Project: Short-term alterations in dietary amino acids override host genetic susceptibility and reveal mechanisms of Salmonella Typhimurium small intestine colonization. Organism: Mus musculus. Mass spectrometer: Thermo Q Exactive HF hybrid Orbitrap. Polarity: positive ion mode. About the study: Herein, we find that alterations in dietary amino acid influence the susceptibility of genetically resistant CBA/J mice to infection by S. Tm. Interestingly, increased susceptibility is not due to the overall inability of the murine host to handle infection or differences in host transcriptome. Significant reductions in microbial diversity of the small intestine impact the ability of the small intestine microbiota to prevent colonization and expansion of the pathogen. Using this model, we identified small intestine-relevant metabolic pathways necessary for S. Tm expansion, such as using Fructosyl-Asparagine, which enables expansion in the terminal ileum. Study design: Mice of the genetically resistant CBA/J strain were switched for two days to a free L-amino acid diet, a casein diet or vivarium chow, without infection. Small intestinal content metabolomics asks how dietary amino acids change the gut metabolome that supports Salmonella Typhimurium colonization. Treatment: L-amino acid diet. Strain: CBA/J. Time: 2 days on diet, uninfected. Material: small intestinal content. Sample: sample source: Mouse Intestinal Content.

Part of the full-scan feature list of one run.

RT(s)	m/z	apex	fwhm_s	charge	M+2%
1097	118.0862	8.7e5	5	-	-
1098	74.0964	2.9e6	2	-	-
1099	74.0964	2.9e6	2	-	-
1101	74.0964	3.1e6	2	-	-
1101	102.1279	3.1e5	7	-	-
1102	74.0964	2.8e6	2	-	-
1104	74.0964	3.0e6	2	-	-
1104	74.0964	2.9e6	1	-	-
1105	118.0862	7.8e5	2	-	-
1106	74.0964	2.9e6	1	-	-
1107	74.0964	3.1e6	2	-	-
1107	118.0862	8.6e5	3	-	-
1109	118.0862	8.8e5	1	-	-
1109	162.0762	5.3e5	12	-	-
1109	102.1279	3.2e5	8	-	-
1109	74.0964	3.1e6	2	-	-
1109	118.0862	8.5e5	2	-	-
1110	74.0964	3.0e6	2	-	-
1111	74.0964	3.0e6	2	-	-
1112	162.0762	5.1e5	3	-	-
1113	74.0964	3.1e6	2	-	-
1114	118.0863	8.0e5	1	-	-
1115	74.0964	3.0e6	1	-	-
1116	162.0762	5.3e5	34	-	-
1116	74.0964	3.0e6	4	-	-
1117	118.0862	8.6e5	3	-	-
1119	102.1279	3.1e5	7	-	-
1120	118.0863	8.4e5	2	-	-
1121	74.0964	3.1e6	3	-	-
1121	102.1279	3.0e5	2	-	-
1124	74.0964	2.9e6	1	-	-
1124	74.0964	3.1e6	2	-	-
1125	118.0862	8.7e5	4	-	-
1126	74.0964	3.2e6	2	-	-
1127	118.0862	8.4e5	2	-	-
1128	74.0964	3.1e6	4	-	-
1128	74.0964	2.9e6	1	-	-
1131	74.0964	3.0e6	2	-	-
1133	118.0862	8.8e5	6	-	-
1133	102.1279	3.2e5	18	-	-
1133	74.0964	3.1e6	3	-	-
1134	74.0964	3.0e6	1	-	-
1135	74.0964	3.2e6	3	-	-
1137	74.0964	2.9e6	1	-	-
1138	74.0964	3.1e6	1	-	-
1139	74.0964	3.0e6	1	-	-
1139	118.0862	8.7e5	3	-	-
1140	74.0964	3.0e6	1	-	-
1141	74.0964	3.1e6	2	-	-
1143	118.0862	8.4e5	5	-	-
1144	74.0964	3.2e6	3	-	-
1146	74.0964	3.1e6	3	-	-
1146	102.1279	3.2e5	11	-	-
1147	162.0762	5.1e5	8	-	-
1149	74.0964	3.1e6	2	-	-
1150	74.0964	3.1e6	1	-	-
1150	118.0862	8.3e5	5	-	-
1151	74.0964	3.0e6	1	-	-
1153	74.0964	3.1e6	4	-	-
1153	118.0862	8.4e5	5	-	-
1155	74.0964	2.9e6	1	-	-
1156	74.0964	2.9e6	1	-	-
1157	74.0964	3.1e6	1	-	-
1158	162.0762	5.0e5	7	-	-
1158	74.0964	3.0e6	1	-	-
1158	118.0862	8.4e5	6	-	-
1159	74.0964	3.2e6	2	-	-
1160	74.0965	3.1e6	1	-	-
1162	118.0861	7.8e5	1	-	-
1164	74.0964	3.2e6	5	-	-
1165	74.0964	3.3e6	1	-	-
1166	74.0964	3.1e6	1	-	-
1167	74.0964	3.2e6	2	-	-
1168	74.0964	3.3e6	2	-	-
1168	118.0862	8.4e5	1	-	-
1170	74.0964	3.4e6	1	-	-
1170	118.0862	8.3e5	3	-	-
1170	102.1279	3.6e5	40	-	-
1171	118.0862	8.1e5	1	-	-
1171	74.0964	3.4e6	1	-	-
1171	162.0762	5.1e5	6	-	-
1173	74.0964	3.4e6	2	-	-
1175	118.0862	8.2e5	1	-	-
1176	118.0862	8.2e5	1	-	-
1177	162.0762	5.0e5	9	-	-
1178	74.0965	3.3e6	1	-	-
1179	74.0964	3.3e6	2	-	-
1180	118.0862	8.3e5	5	-	-
1181	74.0964	3.4e6	2	-	-
1182	74.0964	3.2e6	1	-	-
1183	74.0964	3.3e6	1	-	-
1184	162.0762	4.7e5	1	-	-
1185	74.0964	3.4e6	2	-	-
1185	118.0863	8.2e5	2	-	-
1186	74.0965	3.4e6	1	-	-
1186	162.0762	5.1e5	6	-	-
1190	74.0964	3.4e6	1	-	-
1190	74.0964	3.2e6	1	-	-
1191	118.0863	8.0e5	2	-	-
1191	74.0964	3.3e6	1	-	-
1191	118.0862	8.4e5	3	-	-
1194	118.0862	8.0e5	2	-	-
1194	102.1279	3.5e5	7	-	-
1194	74.0964	3.3e6	4	-	-
1194	162.0762	5.1e5	25	-	-
1195	74.0964	3.3e6	2	-	-
1196	74.0964	3.3e6	1	-	-
1197	118.0863	8.0e5	2	-	-
1198	74.0964	3.3e6	1	-	-
1198	118.0862	8.3e5	2	-	-
1200	102.1279	3.4e5	19	-	-
1201	74.0964	3.2e6	1	-	-
1202	118.0863	8.0e5	2	-	-
1204	74.0964	3.3e6	1	-	-
1204	74.0964	3.3e6	2	-	-
1206	74.0964	3.3e6	1	-	-
1207	74.0964	3.2e6	2	-	-
1209	74.0964	3.2e6	2	-	-
1210	118.0862	7.9e5	1	-	-
1210	74.0964	3.1e6	1	-	-
1210	74.0964	3.2e6	1	-	-
1211	74.0964	3.2e6	1	-	-
1212	74.0964	3.0e6	1	-	-
1213	118.0863	8.0e5	2	-	-
1213	74.0964	3.3e6	2	-	-
1216	74.0964	3.2e6	3	-	-
1216	162.0763	5.0e5	2	-	-
1217	74.0965	3.1e6	1	-	-
1218	74.0964	3.2e6	2	-	-
1219	102.1279	3.1e5	4	-	-
1220	74.0964	3.2e6	3	-	-
1220	118.0862	7.9e5	7	-	-
1221	74.0965	3.0e6	1	-	-
1221	74.0964	3.1e6	1	-	-
1221	162.0762	4.9e5	4	-	-
1223	118.0862	8.0e5	4	-	-
1224	74.0964	3.1e6	4	-	-
1224	162.0762	4.8e5	2	-	-
1226	74.0964	3.1e6	2	-	-
1226	118.0862	7.9e5	2	-	-
1227	162.0762	4.9e5	4	-	-
1228	74.0964	3.2e6	2	-	-
1228	102.1279	3.1e5	4	-	-
1229	162.0762	5.0e5	30	-	-
1229	118.0862	7.9e5	3	-	-
1229	102.1279	3.1e5	13	-	-
1230	74.0964	3.3e6	1	-	-
1230	74.0964	3.0e6	1	-	-
1231	118.0862	7.8e5	5	-	-
1232	74.0964	3.0e6	1	-	-
1233	74.0964	3.2e6	1	-	-
1236	74.0964	3.0e6	1	-	-
1236	118.0862	7.7e5	2	-	-
1237	74.0964	3.1e6	1	-	-
1238	74.0964	3.1e6	2	-	-
1239	118.0863	7.4e5	2	-	-
1239	74.0964	3.1e6	1	-	-
1239	118.0862	8.0e5	8	-	-
1240	74.0964	3.3e6	3	-	-
1244	74.0964	3.1e6	2	-	-
1244	102.1279	3.1e5	7	-	-
1245	74.0964	3.4e6	1	-	-
1245	118.0863	8.0e5	3	-	-
1247	118.0863	7.5e5	1	-	-
1248	74.0964	3.2e6	2	-	-
1248	74.0965	3.1e6	1	-	-
1248	102.1279	3.1e5	4	-	-
1249	74.0964	3.1e6	2	-	-
1252	74.0964	3.4e6	1	-	-
1252	118.0862	8.1e5	3	-	-
1253	74.0964	3.1e6	2	-	-
1255	74.0964	3.1e6	3	-	-
1257	74.0964	3.2e6	1	-	-
1257	118.0862	7.8e5	2	-	-
1258	74.0964	3.1e6	1	-	-
1262	74.0964	3.2e6	3	-	-
1263	102.1279	3.2e5	20	-	-
1263	74.0964	3.1e6	1	-	-
1264	162.0762	4.8e5	17	-	-
1265	74.0964	3.3e6	2	-	-
1266	74.0964	3.2e6	2	-	-
1266	74.0964	3.1e6	1	-	-
1267	74.0964	3.2e6	2	-	-
1268	74.0964	3.1e6	1	-	-
1269	74.0964	3.2e6	2	-	-
1270	74.0964	3.2e6	1	-	-
1270	118.0862	7.7e5	4	-	-
1271	74.0964	3.2e6	2	-	-
1272	74.0964	3.0e6	1	-	-
1275	74.0964	3.2e6	4	-	-
1275	118.0862	7.5e5	4	-	-
1276	74.0964	3.2e6	2	-	-
1279	118.0863	7.5e5	2	-	-
1279	74.0965	3.1e6	1	-	-
1281	74.0964	3.2e6	2	-	-
1282	74.0965	3.0e6	1	-	-
1282	74.0964	3.2e6	1	-	-
1284	102.1279	3.2e5	17	-	-
1286	162.0762	4.7e5	12	-	-
1287	74.0964	3.0e6	1	-	-
1287	74.0964	3.3e6	3	-	-
1289	74.0964	3.2e6	2	-	-
1289	162.0762	4.6e5	3	-	-
1290	102.1279	3.2e5	3	-	-
1290	74.0964	3.1e6	1	-	-
1290	118.0862	7.4e5	2	-	-
1291	162.0762	4.8e5	17	-	-
1292	118.0863	7.1e5	2	-	-
1292	74.0964	3.2e6	3	-	-
1295	118.0862	7.5e5	3	-	-
1297	118.0861	7.0e5	1	-	-
1297	102.1279	3.2e5	10	-	-
1297	74.0964	3.2e6	1	-	-
1298	74.0964	3.2e6	3	-	-
1299	74.0964	3.3e6	2	-	-
1300	74.0965	3.0e6	1	-	-
1301	74.0964	3.0e6	1	-	-
1301	118.0862	7.2e5	2	-	-
1302	74.0964	3.2e6	3	-	-
1302	74.0965	3.0e6	1	-	-
1303	74.0964	3.2e6	3	-	-
1304	102.1279	3.3e5	4	-	-
1306	74.0964	3.0e6	1	-	-
1306	74.0964	3.1e6	1	-	-
1307	74.0964	3.1e6	1	-	-
1307	74.0964	3.2e6	1	-	-
1308	102.1279	3.3e5	2	-	-
1308	74.0964	3.3e6	1	-	-
1309	74.0964	3.2e6	2	-	-
1309	74.0964	3.2e6	1	-	-
1310	74.0964	3.3e6	1	-	-
1310	118.0862	7.5e5	5	-	-
1312	118.0863	7.1e5	1	-	-
1314	118.0862	7.2e5	3	-	-
1315	74.0964	3.3e6	6	-	-
1316	74.0964	3.2e6	1	-	-
1316	118.0862	7.2e5	4	-	-
1318	74.0964	3.3e6	1	-	-
1320	74.0964	3.1e6	1	-	-
1321	74.0964	3.2e6	1	-	-
1321	162.0762	4.7e5	31	-	-
1321	118.0862	7.3e5	3	-	-
1324	74.0964	3.3e6	3	-	-
1324	118.0863	7.1e5	1	-	-
1325	74.0964	3.3e6	1	-	-
1325	118.0862	7.3e5	2	-	-
1328	118.0862	7.1e5	3	-	-
1328	74.0964	3.3e6	1	-	-
1329	118.0862	6.8e5	1	-	-
1330	74.0964	3.4e6	3	-	-
1331	118.0862	7.2e5	6	-	-
1332	74.0964	3.4e6	2	-	-
1333	102.1279	3.5e5	19	-	-
1334	118.0862	7.1e5	2	-	-
1334	74.0964	3.3e6	2	-	-
1335	74.0964	3.2e6	1	-	-
1336	74.0964	3.3e6	1	-	-
1337	74.0964	3.4e6	2	-	-
1339	118.0863	6.7e5	2	-	-
1341	118.0862	6.8e5	1	-	-
1343	162.0762	4.5e5	12	-	-
1343	118.0862	7.0e5	2	-	-
1345	116.0706	2.8e5	42	-	-
1345	118.0863	7.1e5	1	-	-
1345	102.1279	3.6e5	12	-	-
1347	118.0862	7.0e5	4	-	-
1347	74.0964	3.4e6	1	-	-
1349	118.0862	7.0e5	2	-	-
1351	118.0862	7.3e5	6	-	-
1355	116.0706	2.8e5	18	-	-
1359	118.0862	7.0e5	9	-	-
1368	162.0762	4.5e5	19	-	-
1369	116.0706	2.8e5	4	-	-
1370	102.1279	3.9e5	30	-	-
1370	118.0862	7.1e5	7	-	-
1370	162.0762	4.3e5	3	-	-
1374	162.0762	4.3e5	2	-	-
1374	118.0862	6.9e5	4	-	-
1375	118.0863	6.6e5	1	-	-
1376	162.0763	4.4e5	1	-	-
1376	116.0706	2.7e5	2	-	-
1381	162.0762	4.3e5	33	-	-
1382	118.0862	6.7e5	4	-	-
1383	118.0862	6.8e5	3	-	-
1386	118.0862	6.7e5	2	-	-
1388	118.0862	6.9e5	4	-	-
1390	116.0706	2.9e5	20	-	-
1395	118.0862	6.6e5	3	-	-
1397	118.0862	6.8e5	1	-	-
1397	118.0862	6.8e5	1	-	-
1398	116.0706	2.8e5	2	-	-
1399	102.1279	3.9e5	17	-	-
1400	92.0373	3.5e5	195	-	-
1400	116.0706	2.8e5	5	-	-
1402	118.0862	6.8e5	7	-	-
1406	102.1279	3.7e5	5	-	-
1409	118.0862	6.4e5	1	-	-
1412	118.0862	6.3e5	3	-	-
1413	162.0762	4.2e5	6	-	-
1414	118.0861	6.0e5	2	-	-
1415	102.1279	3.9e5	13	-	-
1416	162.0762	4.1e5	8	-	-
1421	118.0862	6.5e5	4	-	-
1424	118.0862	6.4e5	4	-	-
1424	102.1279	3.9e5	3	-	-
1425	116.0706	2.9e5	28	-	-
1425	162.0762	4.1e5	2	-	-
1427	118.0862	6.7e5	2	-	-
1428	118.0862	6.3e5	1	-	-
1431	162.0762	4.0e5	4	-	-
1432	118.0862	6.2e5	1	-	-
1433	102.1279	3.9e5	8	-	-
1434	116.0706	2.8e5	3	-	-
1434	118.0862	6.5e5	5	-	-
1437	162.0761	4.0e5	3	-	-
1438	102.1279	4.0e5	1	-	-
1438	118.0862	5.9e5	2	-	-
1440	118.0862	6.1e5	2	-	-
1442	162.0762	4.0e5	6	-	-
1445	102.1279	4.0e5	8	-	-
1448	118.0862	6.2e5	3	-	-
1449	102.1279	4.1e5	3	-	-
1451	118.0862	6.1e5	2	-	-
1451	116.0706	2.8e5	17	-	-
1451	102.1279	4.1e5	2	-	-
1451	162.0762	4.1e5	15	-	-
1453	102.1279	4.1e5	2	-	-
1455	118.0863	5.6e5	2	-	-
1456	116.0706	2.9e5	4	-	-
1457	118.0863	6.0e5	2	-	-
1458	102.1279	4.1e5	4	-	-
1459	107.9668	2.7e5	3	-	-
1460	162.0762	4.1e5	10	-	-
1461	116.0706	2.8e5	2	-	-
1464	102.1279	4.2e5	9	-	-
1464	92.0372	3.8e5	62	-	-
1469	118.0862	6.0e5	1	-	-
1470	102.1279	4.1e5	3	-	-
1473	118.0862	5.9e5	4	-	-
1473	102.1279	4.2e5	2	-	-
1473	107.9668	2.8e5	2	-	-
1474	116.0706	2.9e5	16	-	-
1474	118.0862	5.7e5	1	-	-
1475	162.0762	3.9e5	6	-	-
1475	118.0862	5.7e5	2	-	-
1476	102.1279	4.3e5	4	-	-
1476	107.9668	2.8e5	4	-	-
1477	92.0373	3.9e5	12	-	-
1478	118.0862	5.9e5	2	-	-
1479	118.0862	5.8e5	2	-	-
1479	116.0706	2.9e5	10	-	-
1481	107.9669	3.0e5	4	-	-
1482	118.0862	5.8e5	2	-	-
1482	102.1279	4.4e5	9	-	-
1484	118.0862	5.6e5	2	-	-
1487	107.9668	2.8e5	2	-	-
1489	118.0862	5.8e5	2	-	-
1491	118.0863	5.7e5	1	-	-
1491	162.0762	3.9e5	16	-	-
1492	118.0862	5.7e5	7	-	-
1493	107.9668	3.0e5	3	-	-
1495	107.9668	3.0e5	2	-	-
1496	102.1279	4.5e5	11	-	-
1497	107.9668	3.0e5	2	-	-
1498	118.0862	5.5e5	1	-	-
1502	107.9668	2.9e5	1	-	-
1502	162.0762	4.0e5	5	-	-
1502	116.0706	2.9e5	17	-	-
1502	107.9668	2.9e5	1	-	-
1503	118.0862	5.8e5	5	-	-
1504	102.1279	4.6e5	6	-	-
1504	118.0862	5.7e5	3	-	-
1505	107.9669	3.1e5	4	-	-
1507	116.0706	2.9e5	3	-	-
1508	118.0862	5.5e5	2	-	-
1509	118.0862	5.5e5	1	-	-
1510	162.0762	3.8e5	11	-	-
1513	107.9668	3.0e5	1	-	-
1516	118.0862	5.3e5	2	-	-
1516	102.1279	4.6e5	8	-	-
1516	107.9669	3.1e5	4	-	-
1516	116.0706	3.0e5	14	-	-
1519	162.0762	3.9e5	9	-	-
1522	118.0862	5.4e5	5	-	-
1522	102.1279	4.7e5	6	-	-
1523	107.9669	3.2e5	4	-	-
1524	116.0706	2.9e5	3	-	-
1525	102.1279	4.6e5	2	-	-
1527	118.0862	5.2e5	2	-	-
1528	107.9669	3.1e5	2	-	-
1528	116.0706	2.9e5	7	-	-
1528	162.0762	3.7e5	7	-	-
1529	107.9669	3.0e5	1	-	-
1529	92.0373	4.4e5	51	-	-
1530	118.0862	5.4e5	4	-	-
1531	494.8118	3.0e5	1	1	-
1531	102.1279	4.8e5	6	-	-
1531	107.9669	3.1e5	2	-	-
1533	107.9669	3.2e5	2	-	-
1533	118.0862	5.2e5	3	-	-
